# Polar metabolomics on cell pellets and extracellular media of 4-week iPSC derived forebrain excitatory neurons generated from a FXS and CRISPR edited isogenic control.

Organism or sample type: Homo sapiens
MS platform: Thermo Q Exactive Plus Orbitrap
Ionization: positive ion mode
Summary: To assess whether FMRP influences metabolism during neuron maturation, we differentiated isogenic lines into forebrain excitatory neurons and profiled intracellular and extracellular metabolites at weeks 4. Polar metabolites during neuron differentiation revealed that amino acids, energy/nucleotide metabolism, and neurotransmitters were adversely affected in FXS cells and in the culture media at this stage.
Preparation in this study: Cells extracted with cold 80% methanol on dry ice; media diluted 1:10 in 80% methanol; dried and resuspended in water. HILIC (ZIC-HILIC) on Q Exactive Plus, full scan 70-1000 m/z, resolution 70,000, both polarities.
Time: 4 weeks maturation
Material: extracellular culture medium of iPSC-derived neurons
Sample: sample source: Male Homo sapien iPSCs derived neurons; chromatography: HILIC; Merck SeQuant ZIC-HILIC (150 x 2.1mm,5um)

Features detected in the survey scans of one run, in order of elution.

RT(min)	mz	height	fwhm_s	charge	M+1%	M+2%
0.07	136.087	6.9e5	7	-	-	-
0.12	114.128	3.6e5	46	-	-	-
0.17	215.103	4.3e4	11	-	-	-
0.17	91.095	3.6e4	9	-	-	-
0.19	198.149	4.2e5	27	-	-	-
0.19	182.129	5.3e4	37	-	-	-
0.19	76.040	4.7e4	20	-	-	-
0.19	162.091	3.5e4	11	-	-	-
0.22	137.082	6.3e5	19	-	-	-
0.22	107.061	3.7e5	120	-	-	-
0.22	239.128	4.4e4	11	-	-	-
0.24	224.114	5.8e4	10	-	-	-
0.24	211.108	4.6e4	41	-	-	-
0.24	167.107	4.0e4	17	-	-	-
0.24	296.051	3.5e4	10	-	-	-
0.26	179.082	4.9e4	10	-	-	-
0.26	169.072	4.9e4	13	-	-	-
0.34	174.113	1.1e5	51	-	-	-
0.34	133.080	7.1e4	14	-	-	-
0.34	209.165	4.3e4	10	-	-	-
0.34	166.975	3.8e4	11	-	-	-
0.34	225.123	3.8e4	10	-	-	-
0.36	115.076	4.3e4	20	-	-	-
0.38	129.102	7.7e5	122	-	-	-
0.38	130.163	1.2e5	36	-	-	-
0.38	144.113	4.4e4	21	-	-	-
0.38	246.134	4.3e4	17	-	-	-
0.38	150.128	4.2e4	11	-	-	-
0.38	155.101	4.0e4	23	-	-	-
0.38	306.072	3.8e4	11	-	-	-
0.41	112.076	1.5e5	122	-	-	-
0.41	168.946	8.2e4	97	-	-	-
0.43	130.123	2.4e5	72	-	-	-
0.43	214.144	1.8e5	31	-	-	-
0.43	180.088	6.7e4	110	-	-	-
0.43	246.149	6.6e4	82	-	-	-
0.43	157.061	4.9e4	57	-	-	-
0.43	146.071	4.5e4	20	-	-	-
0.45	146.118	1.2e5	79	-	-	-
0.45	191.180	6.0e4	96	-	-	-
0.45	234.135	4.4e4	19	-	-	-
0.48	130.164	1.6e5	33	-	-	-
0.48	170.129	5.2e4	19	-	-	-
0.50	137.082	6.8e5	14	-	-	-
0.50	126.128	5.3e4	31	-	-	-
0.50	261.110	5.2e4	17	-	-	-
0.50	182.190	4.3e4	30	-	-	-
0.50	97.065	4.2e4	20	-	-	-
0.53	116.107	1.8e5	120	-	-	-
0.53	130.154	1.6e5	19	-	-	-
0.53	183.124	6.0e4	10	-	-	-
0.53	215.077	5.9e4	97	-	-	-
0.55	178.036	3.5e4	13	-	-	-
0.57	130.170	5.6e4	16	-	-	-
0.57	130.166	5.4e4	30	-	-	-
0.57	91.095	4.6e4	39	-	-	-
0.60	217.120	5.1e4	7	-	-	-
0.60	104.037	4.9e4	23	-	-	-
0.60	453.343	4.7e4	9	-	-	-
0.60	112.040	4.6e4	24	-	-	-
0.60	221.103	4.2e4	11	-	-	-
0.60	234.149	3.9e4	13	-	-	-
0.62	137.082	6.8e5	10	-	-	-
0.62	127.050	1.3e5	120	-	-	-
0.62	216.124	9.8e4	119	-	-	-
0.62	213.233	7.4e4	37	-	-	-
0.62	309.227	5.9e4	16	-	-	-
0.62	286.310	5.6e4	16	-	-	-
0.62	96.064	5.5e4	90	-	-	-
0.62	124.112	5.0e4	31	-	-	-
0.62	296.051	4.8e4	29	-	-	-
0.62	286.238	4.0e4	16	-	-	-
0.65	113.071	8.3e5	46	-	-	-
0.65	217.108	5.8e4	10	-	-	-
0.65	244.119	4.2e4	21	-	-	-
0.65	73.040	3.8e4	16	-	-	-
0.67	135.081	1.1e5	117	-	-	-
0.67	111.079	5.8e4	52	-	-	-
0.67	117.147	4.8e4	41	-	-	-
0.67	187.144	4.8e4	21	-	-	-
0.67	167.107	4.6e4	23	-	-	-
0.67	231.134	4.4e4	16	-	-	-
0.69	428.275	5.6e4	34	-	-	-
0.69	236.073	5.4e4	40	-	-	-
0.69	129.055	5.4e4	16	-	-	-
0.69	166.109	5.2e4	13	-	-	-
0.69	169.072	5.2e4	50	-	-	-
0.69	197.092	4.0e4	11	-	-	-
0.72	208.119	7.1e4	73	-	-	-
0.72	133.080	5.3e4	16	-	-	-
0.72	239.128	5.3e4	39	-	-	-
0.72	182.118	4.9e4	11	-	-	-
0.72	178.072	4.2e4	31	-	-	-
0.74	103.087	1.4e5	123	-	-	-
0.74	122.060	5.7e4	87	-	-	-
0.74	174.149	5.3e4	31	-	-	-
0.74	146.071	5.3e4	20	-	-	-
0.74	93.045	5.0e4	42	-	-	-
0.74	76.040	4.3e4	17	-	-	-
0.74	180.138	4.1e4	16	-	-	-
0.79	105.111	5.4e4	21	-	-	-
0.79	75.064	4.7e4	19	-	-	-
0.79	237.164	4.6e4	26	-	-	-
0.81	221.074	4.6e4	10	-	-	-
0.84	162.066	6.1e4	92	-	-	-
0.84	110.080	4.7e4	17	-	-	-
0.86	137.082	7.4e5	39	-	-	-
0.86	215.103	5.4e4	36	-	-	-
0.86	194.129	5.3e4	52	-	-	-
0.86	86.072	4.8e4	39	-	-	-
0.86	200.165	4.4e4	17	-	-	-
0.86	146.101	4.4e4	11	-	-	-
0.86	531.407	4.4e4	17	-	-	-
0.86	105.074	3.8e4	11	-	-	-
0.86	168.088	3.8e4	10	-	-	-
0.88	111.056	7.4e5	74	-	-	-
0.88	154.098	5.5e5	124	-	-	-
0.88	337.296	6.6e4	33	-	-	-
0.88	182.129	5.9e4	57	-	-	-
0.88	161.092	5.8e4	99	-	-	-
0.88	166.123	5.0e4	21	-	-	-
0.88	181.072	4.3e4	21	-	-	-
0.88	129.139	4.3e4	13	-	-	-
0.88	257.150	4.0e4	7	-	-	-
0.88	225.196	3.8e4	26	-	-	-
0.91	142.098	1.6e5	123	-	-	-
0.91	166.109	4.7e4	43	-	-	-
0.93	208.108	5.1e4	34	-	-	-
0.93	223.169	3.8e4	26	-	-	-
0.93	107.086	3.6e4	11	-	-	-
0.96	115.051	1.5e5	112	-	-	-
0.96	188.128	6.0e4	10	-	-	-
0.96	161.071	3.3e4	11	-	-	-
0.98	238.199	1.8e5	54	-	-	-
0.98	163.112	5.9e4	63	-	-	-
0.98	240.143	5.5e4	14	-	-	-
0.98	209.060	3.8e4	11	-	-	-
1.03	146.060	4.5e4	36	-	-	-
1.05	612.183	4.3e4	9	-	-	-
1.05	75.064	3.3e4	9	-	-	-
1.07	105.045	1.4e5	64	-	-	-
1.07	172.108	4.8e4	13	-	-	-
1.07	238.180	3.9e4	13	-	-	-
1.10	142.086	3.1e5	123	-	-	-
1.10	186.087	4.1e4	20	-	-	-
1.12	139.061	1.2e5	113	-	-	-
1.12	138.077	5.9e4	74	-	-	-
1.12	105.070	5.6e4	30	-	-	-
1.12	97.064	5.2e4	33	-	-	-
1.12	261.110	4.6e4	37	-	-	-
1.15	78.956	5.4e4	72	-	-	-
1.15	194.154	3.5e4	11	-	-	-
1.15	326.280	3.5e4	13	-	-	-
1.17	99.092	3.5e5	122	-	-	-
1.17	113.091	1.7e5	90	-	-	-
1.17	87.100	5.3e4	54	-	-	-
1.17	210.124	5.2e4	23	-	-	-
1.19	119.090	6.9e4	80	-	-	-
1.19	215.103	5.1e4	10	-	-	-
1.19	150.091	4.7e4	31	-	-	-
1.19	531.407	4.7e4	17	-	-	-
1.19	234.149	4.4e4	17	-	-	-
1.22	81.070	6.0e4	103	-	-	-
1.22	174.103	5.0e4	31	-	-	-
1.22	167.107	3.7e4	20	-	-	-
1.22	167.101	3.4e4	10	-	-	-
1.24	157.061	5.8e4	23	-	-	-
1.24	123.081	5.1e4	57	-	-	-
1.24	168.088	4.9e4	39	-	-	-
1.24	217.108	4.6e4	52	-	-	-
1.24	183.124	4.2e4	9	-	-	-
1.27	199.217	2.0e5	27	-	-	-
1.27	168.102	5.5e4	40	-	-	-
1.27	240.143	5.1e4	40	-	-	-
1.27	270.315	4.2e4	11	-	-	-
1.29	136.076	1.8e5	122	-	-	-
1.29	82.066	1.8e5	122	-	-	-
1.29	88.051	1.3e5	107	-	-	-
1.29	138.086	6.8e4	109	-	-	-
1.29	136.051	4.5e4	19	-	-	-
1.29	221.103	4.2e4	11	-	-	-
1.29	286.310	4.0e4	33	-	-	-
1.29	83.050	3.9e4	11	-	-	-
1.29	168.066	3.8e4	13	-	-	-
1.31	150.077	1.1e5	119	-	-	-
1.31	173.129	1.0e5	120	-	-	-
1.31	188.129	5.0e4	34	-	-	-
1.34	142.061	1.5e5	120	-	-	-
1.34	185.129	7.0e4	89	-	-	-
1.34	190.098	6.1e4	77	-	-	-
1.34	160.901	5.5e4	14	-	-	-
1.34	151.106	5.4e4	6	-	-	-
1.34	192.138	5.0e4	11	-	-	-
1.34	119.082	4.1e4	20	-	-	-
1.34	195.113	4.0e4	19	-	-	-
1.36	182.093	1.5e5	123	-	-	-
1.36	158.093	8.2e4	112	-	-	-
1.36	102.075	5.4e4	84	-	-	-
1.36	146.071	4.7e4	21	-	-	-
1.36	907.257	4.7e4	19	-	-	-
